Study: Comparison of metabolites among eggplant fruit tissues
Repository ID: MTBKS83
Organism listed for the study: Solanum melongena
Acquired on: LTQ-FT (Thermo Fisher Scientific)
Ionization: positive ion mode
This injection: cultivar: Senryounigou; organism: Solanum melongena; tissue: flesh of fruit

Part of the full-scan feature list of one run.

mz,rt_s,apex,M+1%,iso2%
1147.809,186,5.4e2,-,-
391.263,186,3.3e2,-,-
405.208,189,3.5e2,-,-
1125.684,189,3.4e2,-,-
189.015,189,3.2e2,-,-
380.016,189,2.8e2,-,-
570.326,192,6.7e2,-,-
266.227,192,3.6e2,-,-
610.211,192,3.6e2,-,-
304.644,192,3.2e2,-,-
810.794,192,3.1e2,-,-
551.854,195,1.6e3,-,-
266.233,195,1.0e3,-,-
378.016,195,1.0e3,-,-
608.271,195,5.6e2,-,-
625.302,195,4.6e2,-,-
1103.790,195,4.0e2,-,-
1120.784,195,3.9e2,-,-
810.505,195,3.4e2,80,-
811.352,198,4.7e2,-,-
810.811,198,3.1e2,-,-
304.626,198,2.9e2,-,-
376.032,202,7.7e2,-,-
610.269,202,4.5e2,-,-
117.589,202,3.6e2,-,-
249.202,202,3.2e2,-,-
1118.896,202,2.6e2,-,-
540.591,205,4.1e2,-,-
379.029,205,3.5e2,-,-
551.340,205,3.1e2,-,-
1123.703,208,6.5e2,-,-
1147.725,208,6.0e2,-,-
376.019,211,9.0e2,-,-
570.326,214,3.9e2,-,-
266.227,214,3.0e2,-,-
1494.483,218,5.1e2,-,-
304.648,218,4.8e2,-,-
1103.623,218,4.2e2,-,-
611.263,218,2.1e2,-,-
198.185,221,6.1e2,-,-
